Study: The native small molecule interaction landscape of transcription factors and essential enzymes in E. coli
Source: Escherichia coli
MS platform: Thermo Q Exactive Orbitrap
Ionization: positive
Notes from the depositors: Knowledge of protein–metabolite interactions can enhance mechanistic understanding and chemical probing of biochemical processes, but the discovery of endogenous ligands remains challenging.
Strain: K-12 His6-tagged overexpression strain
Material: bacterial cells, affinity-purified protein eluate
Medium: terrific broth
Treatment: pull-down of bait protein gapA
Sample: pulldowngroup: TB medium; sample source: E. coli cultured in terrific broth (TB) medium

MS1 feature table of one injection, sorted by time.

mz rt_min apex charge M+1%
318.899 0.11 4.2e4 - -
319.188 0.18 7.9e4 - -
215.032 0.20 3.1e4 - -
188.035 0.20 2.9e4 - -
164.930 0.22 2.7e4 - -
378.101 0.31 3.4e4 - -
248.888 0.31 2.9e4 - -
129.957 0.33 4.6e4 - -
380.873 0.33 3.0e4 - -
234.040 0.37 2.8e4 - -
162.148 0.37 2.4e4 - -
242.045 0.43 4.9e4 - -
208.938 0.43 4.1e4 - -
152.070 0.48 3.7e4 - -
139.987 0.48 3.1e4 - -
229.121 0.48 2.3e4 - -
202.068 0.50 4.0e4 - -
309.985 0.52 3.4e4 - -
185.037 0.52 2.2e4 - -
352.032 0.54 3.7e4 - -
364.148 0.58 3.4e4 - -
704.799 0.58 2.8e4 - -
162.148 0.63 3.6e4 - -
147.008 0.63 3.3e4 - -
246.077 0.63 2.9e4 - -
337.162 0.65 4.6e4 - -
359.144 0.65 4.1e4 - -
575.915 0.65 2.9e4 - -
370.042 0.69 2.6e4 - -
329.246 0.71 4.7e4 - -
300.012 0.71 4.7e4 - -
302.034 0.71 4.3e4 - -
469.148 0.71 3.3e4 - -
214.034 0.71 3.3e4 - -
120.138 0.73 7.1e4 - -
415.131 0.73 3.4e4 - -
244.044 0.73 2.8e4 - -
132.138 0.76 4.8e4 - -
111.092 0.76 3.8e4 - -
297.212 0.78 5.9e4 - -
403.175 0.78 2.9e4 - -
319.167 0.80 5.6e4 - -
443.973 0.80 4.7e4 - -
290.883 0.80 4.3e4 - -
121.130 0.80 2.4e4 - -
392.024 0.82 4.7e4 - -
734.768 1.20 7.7e4 - -
188.029 1.24 6.0e4 - -
877.906 1.26 7.2e4 - -
477.010 1.29 8.3e4 - -
142.966 1.31 8.3e4 - -
108.081 1.31 7.1e4 - -
606.020 1.35 7.6e4 - -
288.064 1.41 5.1e4 - -
211.193 1.43 7.9e4 - -
203.242 1.47 7.8e4 - -
185.888 1.47 5.1e4 - -
575.110 1.49 7.3e4 - -
118.259 1.49 5.6e4 - -
1391.372 1.51 7.2e4 - -
112.073 1.53 4.0e4 - -
260.063 1.55 6.4e4 - -
753.905 1.55 5.7e4 - -
407.967 1.57 4.1e4 - -
282.044 1.59 7.8e4 - -
143.154 1.59 4.2e4 - -
319.189 1.62 5.5e4 - -
553.128 1.64 5.8e4 - -
243.228 1.64 4.3e4 - -
302.003 1.66 5.4e4 - -
526.830 1.68 3.0e4 - -
235.335 1.72 8.2e4 - -
235.144 1.72 6.2e4 - -
202.216 1.72 5.1e4 - -
353.207 1.74 5.8e4 - -
826.736 1.76 4.4e4 - -
341.995 1.78 4.1e4 - -
396.816 1.82 3.9e4 - -
134.117 1.82 3.8e4 - -
180.901 1.87 4.0e4 - -
235.142 1.91 8.0e4 - -
392.829 1.91 5.3e4 - -
327.855 1.93 4.2e4 - -
222.889 1.93 4.1e4 - -
162.148 1.95 3.8e4 - -
652.764 1.97 2.5e4 - -
155.920 1.99 8.2e4 - -
502.811 1.99 7.9e4 - -
312.891 1.99 6.4e4 - -
480.855 1.99 4.2e4 - -
546.802 1.99 3.5e4 - -
221.891 2.02 6.9e4 - -
368.006 2.02 5.7e4 - -
186.917 2.02 4.2e4 - -
1391.371 2.02 4.1e4 - -
224.256 2.02 4.0e4 - -
292.882 2.02 3.3e4 - -
306.857 2.04 8.3e4 - -
262.042 2.04 5.3e4 - -
162.899 2.04 4.7e4 - -
579.933 2.04 3.8e4 - -
524.819 2.04 3.3e4 - -
117.986 2.04 2.7e4 - -
116.107 2.04 2.5e4 - -
568.782 2.06 6.6e4 - -
502.837 2.06 6.4e4 - -
407.998 2.06 4.2e4 - -
608.776 2.06 3.9e4 - -
412.821 2.06 3.6e4 - -
220.894 2.08 7.3e4 - -
260.885 2.12 6.1e4 - -
261.883 2.12 5.1e4 - -
430.006 2.12 3.8e4 - -
469.148 2.12 3.7e4 - -
614.809 2.12 3.5e4 - -
222.962 2.14 5.3e4 - -
372.829 2.14 4.0e4 - -
200.893 2.14 3.7e4 - -
116.962 2.16 7.8e4 - -
451.988 2.16 6.0e4 - -
218.045 2.16 4.0e4 - -
201.069 2.16 3.4e4 - -
440.837 2.19 5.1e4 - -
154.922 2.21 7.3e4 - -
180.901 2.21 5.1e4 - -
353.206 2.23 5.3e4 - -
367.148 2.23 4.3e4 - -
156.917 2.23 3.7e4 - -
363.183 2.23 3.1e4 - -
303.103 2.29 6.0e4 - -
195.066 2.29 3.2e4 - -
200.980 2.34 6.5e4 - -
198.039 2.34 4.7e4 - -
457.996 2.36 5.2e4 - -
244.025 2.36 2.9e4 - -
242.029 2.38 7.8e4 - -
877.816 2.38 3.7e4 - -
233.043 2.38 3.4e4 - -
464.882 2.44 4.3e4 - -
709.185 2.46 6.2e4 - -
224.257 2.46 5.0e4 - -
176.057 2.49 4.8e4 - -
146.153 2.49 4.7e4 - -
579.933 2.49 4.2e4 - -
218.045 2.49 4.2e4 - -
262.042 2.49 4.0e4 - -
204.245 2.55 4.0e4 - -
498.014 2.59 5.6e4 - -
117.959 2.61 5.4e4 - -
473.970 2.66 5.0e4 - -
414.033 2.66 4.2e4 - -
201.069 2.66 3.8e4 - -
261.073 2.68 6.6e4 - -
338.009 2.68 4.8e4 - -
202.216 2.68 3.8e4 - -
139.988 2.70 3.9e4 - -
116.107 2.74 6.1e4 - -
187.113 2.78 3.8e4 - -
403.980 2.78 3.0e4 - -
279.084 2.81 8.3e4 - -
493.406 2.81 7.6e4 - -
233.043 2.81 5.0e4 - -
217.084 2.81 4.4e4 - -
152.070 2.85 3.7e4 - -
298.017 2.87 7.1e4 - -
451.988 2.87 3.3e4 - -
118.152 2.89 2.9e4 - -
117.986 2.91 3.0e4 - -
877.817 2.93 3.9e4 - -
202.216 2.98 5.4e4 - -
232.044 2.98 4.0e4 - -
368.006 3.00 5.7e4 - -
314.902 3.00 5.6e4 - -
139.987 3.00 4.3e4 - -
192.052 3.08 5.7e4 - -
118.020 3.08 3.1e4 - -
235.142 3.10 8.2e4 - -
329.246 3.10 5.0e4 - -
669.923 3.10 4.7e4 - -
180.101 3.13 4.5e4 - -
117.959 3.15 4.3e4 - -
381.190 3.19 5.2e4 - -
203.242 3.21 8.2e4 - -
146.925 3.21 4.3e4 - -
341.995 3.21 4.1e4 - -
134.117 3.25 3.8e4 - -
265.359 3.28 8.1e4 - -
226.904 3.28 4.4e4 - -
302.004 3.28 4.0e4 - -
204.251 3.30 6.0e4 - -
202.216 3.34 6.0e4 - -
159.149 3.34 3.2e4 - -
121.130 3.34 2.6e4 - -
293.243 3.36 6.9e4 - -
402.295 3.38 3.8e4 - -
317.218 3.40 4.0e4 - -
132.138 3.47 6.1e4 - -
152.070 3.47 5.6e4 - -
118.259 3.51 2.8e4 - -
338.009 3.53 5.6e4 - -
155.117 3.53 5.1e4 - -
186.911 3.57 4.4e4 - -
137.115 3.60 6.9e4 - -
372.285 3.62 5.5e4 - -
235.139 3.64 8.0e4 - -
329.245 3.64 6.8e4 - -
509.140 3.66 7.9e4 - -
144.138 3.66 5.1e4 - -
414.032 3.66 4.7e4 - -
224.257 3.66 4.3e4 - -
468.331 3.66 3.8e4 - -
220.894 3.66 2.8e4 - -
252.119 3.68 7.9e4 - -
158.985 3.68 6.1e4 - -
180.101 3.68 5.0e4 - -
669.924 3.68 3.5e4 - -
159.149 3.72 4.7e4 - -
319.167 3.74 5.8e4 - -
224.881 3.74 2.8e4 - -
324.169 3.79 5.0e4 - -
139.987 3.79 4.3e4 - -
314.902 3.79 4.1e4 - -
118.259 3.79 2.6e4 - -
877.817 3.81 4.4e4 - -
302.034 3.83 5.7e4 - -
184.919 3.83 3.8e4 - -
290.883 3.89 4.5e4 - -
553.129 3.92 7.6e4 - -
132.138 3.92 5.7e4 - -
117.986 3.92 3.6e4 - -
152.070 3.94 5.2e4 - -
493.407 4.00 4.4e4 - -
279.264 4.00 4.0e4 - -
181.131 4.04 5.4e4 - -
367.148 4.09 4.2e4 - -
177.055 4.09 4.2e4 - -
240.221 4.11 5.5e4 - -
118.225 4.11 3.4e4 - -
159.149 4.17 3.5e4 - -
404.179 4.21 5.5e4 - -
158.986 4.24 4.0e4 - -
525.082 4.24 2.8e4 - -
132.138 4.26 5.4e4 - -
377.178 4.26 3.4e4 - -
302.034 4.28 5.5e4 - -
180.101 4.30 4.6e4 - -
295.237 4.36 5.4e4 - -
575.111 4.38 7.5e4 - -
152.070 4.45 4.2e4 - -
224.257 4.47 3.5e4 - -
509.140 4.49 7.0e4 - -
144.138 4.51 6.1e4 - -
199.073 4.53 4.2e4 - -
404.179 4.58 6.5e4 - -
181.100 4.58 6.2e4 - -
118.152 4.58 4.9e4 - -
152.070 4.62 3.8e4 - -
137.115 4.64 6.1e4 - -
199.216 4.66 3.4e4 - -
279.264 4.68 5.5e4 - -
204.246 4.68 4.2e4 - -
531.147 4.70 7.8e4 - -
509.140 4.70 7.0e4 - -
184.888 4.75 4.4e4 - -
105.132 4.75 3.8e4 - -
117.986 4.77 4.6e4 - -
317.210 4.77 4.1e4 - -
186.221 4.79 6.9e4 - -
877.819 4.81 6.2e4 - -
319.167 4.81 4.6e4 - -
709.185 4.83 5.5e4 - -
329.246 4.83 4.9e4 - -
493.407 4.85 4.2e4 - -
118.152 4.87 4.8e4 - -
181.130 4.94 5.6e4 - -
192.174 4.96 7.9e4 - -
342.197 4.96 5.3e4 - -
241.231 4.98 6.2e4 - -
132.138 4.98 5.5e4 - -
118.259 5.00 4.4e4 - -
525.083 5.00 3.7e4 - -
292.180 5.02 7.9e4 - -
118.020 5.04 4.2e4 - -
324.169 5.09 6.5e4 - -
329.246 5.11 6.5e4 - -
514.252 5.13 7.5e4 - -
381.190 5.13 6.4e4 - -
342.197 5.15 7.4e4 - -
238.247 5.19 6.5e4 - -
709.184 5.19 6.1e4 - -
377.178 5.19 5.3e4 - -
241.230 5.19 4.8e4 - -
266.172 5.24 7.1e4 - -
152.070 5.26 5.6e4 - -
317.218 5.30 4.1e4 - -
159.149 5.30 3.2e4 - -
419.118 5.34 5.6e4 - -
240.221 5.34 4.8e4 - -
341.996 5.36 8.2e4 - -
118.259 5.36 5.0e4 - -
180.101 5.36 4.6e4 - -
363.147 5.43 6.6e4 - -
329.245 5.43 4.7e4 - -
118.020 5.43 3.7e4 - -
381.190 5.45 5.9e4 - -
118.225 5.45 3.9e4 - -
224.257 5.47 3.8e4 - -
369.150 5.53 6.9e4 - -
302.004 5.55 4.3e4 - -
525.082 5.57 6.8e4 - -
459.110 5.57 6.2e4 - -
204.250 5.60 6.7e4 - -
186.221 5.62 7.3e4 - -
352.032 5.64 6.6e4 - -
575.111 5.64 4.4e4 - -
497.988 5.66 5.4e4 - -
184.888 5.66 4.7e4 - -
432.017 5.68 7.1e4 - -
181.100 5.68 4.9e4 - -
192.174 5.72 6.3e4 - -
218.189 5.72 6.0e4 - -
436.014 5.72 5.8e4 - -
404.179 5.79 6.5e4 - -
329.246 5.81 5.2e4 - -
197.164 5.83 7.2e4 - -
553.130 5.83 5.7e4 - -
314.279 5.85 8.3e4 - -
509.139 5.85 5.4e4 - -
241.230 5.89 5.4e4 - -
157.988 5.91 6.5e4 - -
341.995 5.91 5.1e4 - -
156.078 5.93 8.0e4 - -
144.927 5.93 6.4e4 - -
364.187 5.96 7.3e4 - -
181.131 5.96 6.2e4 - -
118.259 5.98 5.6e4 - -
419.118 6.00 6.2e4 - -
459.111 6.04 7.6e4 - -
186.221 6.04 5.1e4 - -
118.093 6.06 5.1e4 - -
232.087 6.08 4.8e4 - -
377.178 6.10 5.6e4 - -
453.227 6.10 4.0e4 - -
118.168 6.10 4.0e4 - -
329.246 6.13 4.3e4 - -
118.093 6.17 7.4e4 - -
877.817 6.19 6.0e4 - -
240.221 6.19 5.2e4 - -
324.169 6.21 8.2e4 - -
516.315 6.25 6.8e4 - -
152.070 6.32 6.9e4 - -
186.221 6.32 5.9e4 - -
381.190 6.32 4.3e4 - -
180.101 6.34 6.2e4 - -
121.130 6.36 4.6e4 - -
368.151 6.38 6.0e4 - -
255.219 6.40 5.8e4 - -
709.182 6.42 5.3e4 - -
329.246 6.57 8.2e4 - -
381.127 6.59 5.9e4 - -
363.131 6.61 5.4e4 - -
877.819 6.65 7.2e4 - -
362.152 6.67 5.4e4 - -
164.143 6.69 5.8e4 - -
401.108 6.71 7.0e4 - -
240.221 6.71 6.5e4 - -
1067.416 6.75 8.1e4 - -
121.130 6.86 7.0e4 - -
364.133 6.86 6.7e4 - -
400.110 6.88 6.5e4 - -
594.375 6.90 8.2e4 - -
877.817 6.90 7.5e4 - -
363.132 6.94 8.1e4 - -
362.133 7.02 7.3e4 - -
359.134 7.08 8.0e4 - -
164.143 7.16 8.2e4 - -
375.129 7.16 6.8e4 - -
186.110 7.42 7.8e4 - -
